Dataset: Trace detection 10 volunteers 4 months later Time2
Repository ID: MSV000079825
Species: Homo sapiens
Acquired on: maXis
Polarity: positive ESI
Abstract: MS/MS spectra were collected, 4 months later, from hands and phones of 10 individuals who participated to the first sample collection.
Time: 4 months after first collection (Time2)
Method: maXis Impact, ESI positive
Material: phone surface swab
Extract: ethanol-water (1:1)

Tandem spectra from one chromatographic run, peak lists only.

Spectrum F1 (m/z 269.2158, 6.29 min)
Strong (> 20 %)	251.2024 / 113.0621 / 235.2091 / 97.0642 / 269.2193 / 125.0593 / 123.1155 / 215.1763 / 253.2159 / 99.0489 / 93.0718 / 257.1385 / 83.0870 / 85.0690 / 252.2066 / 139.0772 / 252.9401 / 121.0979

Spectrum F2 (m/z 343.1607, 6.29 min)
Strong (> 20 %)	163.0773 / 105.0321 / 147.1160 / 187.1049 / 270.1964 / 298.1924
Medium (5–20 %)	341.2097 / 121.0988 / 306.3232 / 327.2115 / 83.0852 / 185.1299 / 333.2766 / 263.0764 / 282.1117 / 323.6966 / 111.1185 / 203.1522

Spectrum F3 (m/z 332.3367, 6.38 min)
Strong (> 20 %)	332.3321 / 240.2686
Medium (5–20 %)	91.0538 / 241.2795 / 82.0850 / 95.0834 / 151.0977
Weak (≤ 5 %)	301.2485 / 252.1273 / 254.1284 / 89.0649 / 172.0521 / 290.1472 / 223.1547 / 289.1544 / 304.1883 / 195.1289 / 245.0735

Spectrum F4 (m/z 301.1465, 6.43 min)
Strong (> 20 %)	137.1291 / 179.0768 / 271.1626 / 211.1321 / 135.1183 / 129.0867 / 157.1298 / 136.1172 / 209.1328 / 263.0805 / 275.2283 / 107.0818 / 174.1364 / 232.9308 / 273.8269 / 291.1653 / 299.1832 / 161.1340

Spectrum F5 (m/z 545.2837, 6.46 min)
Strong (> 20 %)	465.3793 / 466.3764 / 543.3047 / 271.2629 / 177.1115 / 283.1729 / 104.1092 / 247.2001 / 543.3844 / 329.2084 / 543.3432 / 151.1164 / 425.3219 / 133.0835 / 184.2187 / 389.2332 / 359.2437 / 325.3067

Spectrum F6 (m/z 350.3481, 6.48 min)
Strong (> 20 %)	350.3431
Medium (5–20 %)	331.2456 / 322.1665 / 303.3112 / 323.1925 / 97.0998 / 151.1482 / 176.9898 / 147.1187 / 321.3124 / 111.0788 / 142.9342 / 221.1143 / 267.7066 / 166.1314 / 198.1908 / 95.0816 / 165.0686

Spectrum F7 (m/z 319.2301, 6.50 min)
Strong (> 20 %)	187.0032 / 210.9933 / 317.1981 / 248.1521 / 127.1135 / 207.1001 / 277.0738 / 211.1986 / 151.1481 / 219.1241 / 245.1266 / 301.2065 / 208.2531 / 317.0535 / 221.1438 / 136.9334 / 276.1271 / 223.0657

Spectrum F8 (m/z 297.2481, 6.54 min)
Strong (> 20 %)	279.2330 / 183.1381 / 251.2363
Medium (5–20 %)	153.1293 / 280.2359 / 135.1178 / 121.1046 / 141.1333 / 177.1259 / 95.0860 / 167.1121 / 297.2475 / 233.2268 / 149.1316 / 131.0858 / 179.1463 / 184.1412 / 209.1475

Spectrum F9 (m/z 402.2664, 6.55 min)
Strong (> 20 %)	365.2531 / 381.7313 / 224.0598 / 335.1729 / 359.1874 / 362.2303 / 134.0886 / 90.9751 / 324.1916 / 375.2114 / 287.1284 / 325.3285 / 337.2339 / 174.0789 / 338.8593 / 390.6994 / 220.2127 / 336.1829

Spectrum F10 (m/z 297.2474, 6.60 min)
Strong (> 20 %)	279.2351 / 251.2370 / 233.2283 / 197.1553 / 252.2382 / 135.1156 / 280.2343 / 123.1147 / 95.0859 / 262.2235 / 167.1417 / 97.0685 / 119.0873 / 261.2213 / 107.0852 / 184.1834
Medium (5–20 %)	243.2133 / 177.1654

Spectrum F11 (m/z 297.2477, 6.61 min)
Strong (> 20 %)	233.2272 / 279.2334 / 121.1012 / 261.2164 / 167.1433 / 135.1169 / 280.2410 / 251.2368
Medium (5–20 %)	97.1015 / 243.2095 / 109.1013 / 125.1324 / 125.0597 / 139.0711 / 107.0861 / 262.2249 / 93.0727 / 99.0857

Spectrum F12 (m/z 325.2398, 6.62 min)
Strong (> 20 %)	325.2372
Medium (5–20 %)	186.2203 / 187.0931 / 277.2197 / 285.3537 / 313.6750 / 229.0894 / 167.1436 / 151.1482 / 259.1534
Weak (≤ 5 %)	181.1603 / 183.2072 / 263.2427 / 307.2020 / 173.1269 / 323.1888 / 323.2568 / 94.0752
